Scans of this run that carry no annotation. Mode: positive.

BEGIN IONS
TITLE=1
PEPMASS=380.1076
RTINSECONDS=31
140.0226 4
146.0217 5
149.0272 4
155.0280 17
161.0278 6
164.0339 7
170.0334 11
182.0334 6
189.0067 4
191.0391 27
200.0440 84
201.0468 3
203.0520 100
204.0542 3
209.0491 7
219.0168 3
END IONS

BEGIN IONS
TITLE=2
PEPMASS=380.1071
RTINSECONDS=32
140.0218 3
146.0221 4
149.0275 4
155.0276 16
161.0271 6
164.0328 7
170.0340 8
182.0325 5
189.0075 4
191.0387 25
200.0439 72
203.0521 100
204.0560 3
209.0490 7
219.0173 3
END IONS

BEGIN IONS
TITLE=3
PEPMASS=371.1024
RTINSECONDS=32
97.0296 5
127.0394 11
128.0243 11
128.9871 7
140.0226 8
146.0244 8
146.9988 5
149.0314 6
152.0242 11
155.0290 25
158.9971 18
161.0273 9
164.0336 13
170.0338 19
170.9893 6
173.0270 6
174.9676 6
176.0318 9
177.0050 14
179.0399 7
182.0329 18
182.9940 7
189.0064 22
191.0391 50
192.0563 10
200.0452 100
201.0081 6
207.0183 10
209.0500 9
219.0180 34
237.0276 10
249.0232 6
261.0240 8
272.0670 16
279.0369 9
281.0692 36
END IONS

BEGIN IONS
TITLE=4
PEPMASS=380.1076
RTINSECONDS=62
155.0278 5
161.0280 4
164.0328 5
170.0333 4
191.0388 10
200.0441 37
203.0521 100
204.0551 4
209.0488 4
219.0179 3
END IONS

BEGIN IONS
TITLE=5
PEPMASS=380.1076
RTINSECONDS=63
155.0273 6
164.0347 3
170.0333 5
191.0396 11
200.0437 33
203.0527 100
204.0555 3
209.0488 4
END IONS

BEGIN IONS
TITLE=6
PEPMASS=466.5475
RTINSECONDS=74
149.0102 7
177.0066 7
182.0297 8
191.0390 26
200.0439 100
209.0484 17
290.0740 14
END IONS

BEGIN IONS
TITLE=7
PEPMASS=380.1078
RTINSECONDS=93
155.0286 3
191.0382 10
200.0438 20
203.0523 100
204.0568 4
END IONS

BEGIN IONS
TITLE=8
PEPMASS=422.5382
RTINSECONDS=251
131.0025 84
149.0145 100
167.0256 78
202.1058 40
393.9715 49
END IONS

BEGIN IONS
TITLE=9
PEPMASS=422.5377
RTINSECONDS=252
131.0013 100
149.0116 57
167.0242 67
289.9407 25
END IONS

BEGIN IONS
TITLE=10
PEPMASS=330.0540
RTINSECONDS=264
105.0323 21
108.0437 6
149.0587 100
156.0766 7
END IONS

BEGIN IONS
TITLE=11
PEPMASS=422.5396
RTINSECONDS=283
116.9858 23
131.0011 77
149.0108 100
167.0259 62
393.9683 25
END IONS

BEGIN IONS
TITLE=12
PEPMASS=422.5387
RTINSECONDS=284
98.9757 28
112.9853 23
131.0020 81
149.0117 100
167.0215 36
202.1056 36
241.1728 25
331.9545 28
END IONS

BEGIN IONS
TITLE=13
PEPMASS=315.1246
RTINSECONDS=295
105.0338 28
106.0365 7
131.0014 18
149.0123 24
149.0593 100
150.0593 10
167.0205 17
175.0235 5
221.0286 8
239.0455 8
END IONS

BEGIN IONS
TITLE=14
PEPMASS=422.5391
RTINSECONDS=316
130.9998 83
149.0141 100
167.0248 40
242.9876 28
END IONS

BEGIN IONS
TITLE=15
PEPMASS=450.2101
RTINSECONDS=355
105.0718 4
188.1459 5
330.1677 5
382.0681 4
390.1888 20
391.1949 4
397.0915 8
410.0661 3
423.0723 18
425.0840 100
440.1068 23
450.2104 19
END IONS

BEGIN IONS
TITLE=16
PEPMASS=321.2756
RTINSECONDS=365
127.0703 4
139.0680 6
140.0661 10
209.1506 100
210.1556 12
236.1768 5
321.2744 20
END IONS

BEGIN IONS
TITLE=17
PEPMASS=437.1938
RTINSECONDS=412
146.9946 6
158.9952 10
170.9959 11
177.0066 12
189.0083 16
190.0091 4
207.0175 8
219.0192 10
237.0251 5
249.0220 6
255.0375 6
273.0109 4
279.0351 7
437.1921 100
END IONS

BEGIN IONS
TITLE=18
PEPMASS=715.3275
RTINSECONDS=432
203.0524 100
204.0565 7
475.2469 14
476.2523 5
535.2656 86
536.2706 37
537.2733 8
END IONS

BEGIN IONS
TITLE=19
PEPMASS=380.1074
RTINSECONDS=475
140.0226 5
146.0224 5
149.0311 3
155.0271 10
161.0276 4
164.0331 5
170.0336 5
182.0321 4
191.0380 14
200.0441 50
203.0522 100
204.0545 4
209.0470 5
219.0176 3
END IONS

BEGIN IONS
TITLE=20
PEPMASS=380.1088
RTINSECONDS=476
155.0285 6
164.0345 4
170.0334 5
191.0370 15
200.0440 36
203.0527 100
204.0576 4
209.0482 4
END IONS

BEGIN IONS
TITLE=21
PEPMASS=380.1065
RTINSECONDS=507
155.0292 10
164.0330 4
170.0332 4
191.0381 10
200.0438 26
203.0524 100
204.0558 3
209.0471 4
END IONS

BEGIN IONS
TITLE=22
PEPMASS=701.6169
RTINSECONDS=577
131.0862 7
203.0509 6
355.3030 8
365.1052 14
367.3046 4
384.1955 4
384.3270 100
385.3293 25
386.3322 4
401.3555 34
402.3596 9
665.5982 24
666.5986 13
667.6072 5
698.4569 4
698.9736 3
699.4714 6
699.9803 6
END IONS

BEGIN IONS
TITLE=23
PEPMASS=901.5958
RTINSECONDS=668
87.0443 6
157.1242 2
200.1221 3
203.0538 3
229.1429 2
359.2004 3
365.1068 2
382.9220 3
417.2404 4
475.2844 7
476.2938 3
531.3088 2
533.3290 3
534.3375 3
591.3774 4
592.3854 2
649.4166 9
650.4238 2
707.4308 2
765.5095 3
766.5082 2
824.5684 2
878.5988 2
881.5797 3
899.1184 6
899.6235 5
901.5964 100
END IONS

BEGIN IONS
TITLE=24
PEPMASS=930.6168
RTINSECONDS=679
87.0437 3
115.0716 2
117.0945 2
157.1254 2
203.0509 4
229.1435 3
233.1718 2
359.2009 2
365.1102 6
417.2466 5
475.2841 3
533.3312 4
591.3727 7
592.3770 2
649.4069 5
650.3931 2
650.4276 3
707.4688 3
708.4591 3
737.4852 2
765.5042 7
823.5419 4
824.5420 3
881.5697 3
928.1455 4
928.6056 3
928.6491 4
930.6180 100
END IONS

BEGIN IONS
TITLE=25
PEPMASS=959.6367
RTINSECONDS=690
99.0809 4
115.0760 2
157.1222 4
200.1165 3
203.0508 4
229.1388 3
365.1011 4
417.2472 6
475.2928 6
533.3333 4
591.3699 8
649.4042 5
707.4537 5
765.4989 8
824.5523 3
939.6330 2
957.1496 8
957.6612 9
959.6372 100
END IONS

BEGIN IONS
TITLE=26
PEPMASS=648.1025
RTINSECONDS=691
117.0870 6
132.9878 6
203.0553 16
337.1075 18
338.1119 6
467.3211 5
563.3867 5
632.4250 6
648.1032 100
END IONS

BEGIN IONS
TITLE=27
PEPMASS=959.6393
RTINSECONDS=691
99.0805 3
157.1229 6
203.0505 4
206.1360 4
365.1112 3
417.2447 5
475.2851 6
533.3314 7
591.3790 8
649.4075 6
650.4278 4
707.4606 8
823.5375 5
881.5800 4
940.6313 3
957.1750 9
957.6723 6
959.6349 100
END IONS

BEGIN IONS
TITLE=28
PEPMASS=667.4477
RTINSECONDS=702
138.9046 4
184.9809 7
203.0516 11
207.0231 4
311.2913 4
389.2469 5
496.3400 6
506.3408 4
621.4196 4
622.0237 5
667.4478 100
END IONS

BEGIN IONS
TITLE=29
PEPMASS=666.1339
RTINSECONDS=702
135.0031 88
203.0535 100
365.1014 86
423.2710 53
452.2741 47
475.2871 79
505.3337 61
651.4331 61
652.1034 57
END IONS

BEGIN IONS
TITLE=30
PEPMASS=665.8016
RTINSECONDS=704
134.9993 48
136.0625 75
203.0540 100
306.8171 51
365.1091 91
417.2468 80
438.2885 53
452.2801 44
475.2943 46
481.8047 48
651.7648 42
662.4525 45
END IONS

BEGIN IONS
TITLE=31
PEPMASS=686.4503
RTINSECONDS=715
132.9904 5
134.9992 4
200.1209 8
203.0495 14
394.2415 5
417.2492 7
423.2704 10
452.2826 7
481.3068 4
510.3207 5
533.3322 5
649.4063 5
683.4569 5
686.4527 100
END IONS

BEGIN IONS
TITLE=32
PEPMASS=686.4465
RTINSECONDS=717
203.0533 13
324.8970 6
365.1093 8
467.8120 5
481.3047 5
568.3823 5
671.4417 5
683.4354 4
686.4485 100
END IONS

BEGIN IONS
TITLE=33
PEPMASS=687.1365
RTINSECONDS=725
132.9910 8
184.9775 6
203.0502 16
204.0581 5
207.0255 9
438.2837 5
685.4297 16
687.1357 100
END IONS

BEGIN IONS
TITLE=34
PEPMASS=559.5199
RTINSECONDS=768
135.0032 10
179.0304 5
184.9819 5
203.0552 6
314.9983 4
559.5172 100
END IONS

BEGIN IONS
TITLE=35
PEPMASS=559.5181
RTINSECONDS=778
132.9919 5
135.0030 17
158.9620 5
176.0690 5
337.1138 5
559.5189 100
END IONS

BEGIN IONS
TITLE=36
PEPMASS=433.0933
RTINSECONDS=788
104.9946 5
116.9904 4
135.0020 6
158.9637 4
165.0159 3
185.0440 5
203.0512 17
207.0210 4
237.0306 5
243.9376 3
267.0432 46
297.0569 4
365.1047 100
366.1126 19
END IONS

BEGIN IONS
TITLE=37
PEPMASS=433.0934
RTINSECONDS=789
90.9759 34
104.9927 6
116.9915 4
135.0029 11
158.9643 48
177.0123 5
184.8918 12
185.0406 4
203.0527 10
226.9511 15
267.0450 87
268.0535 9
297.0392 4
365.0396 4
365.1053 100
366.1076 9
367.1119 6
END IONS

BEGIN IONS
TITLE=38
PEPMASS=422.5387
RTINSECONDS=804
98.9749 12
131.0007 66
149.0114 100
167.0241 34
274.9483 11
278.9245 15
371.9690 11
377.0180 11
END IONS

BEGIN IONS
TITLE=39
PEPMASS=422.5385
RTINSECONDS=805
56.9681 15
130.9998 75
149.0134 100
167.0226 58
193.0002 15
300.9946 15
351.9648 16
415.9740 25
END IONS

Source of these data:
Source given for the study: food metagenome
Instrument: maXis
Run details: method: C18 reverse phase UHPLC, ESI positive, Bruker maXis impact HD; material: beverage; extract: ethanol-water (9:1); setting: liquid; food category: beverage_alcoholic
Project: GFOP - Food - Beverage - Data set 1
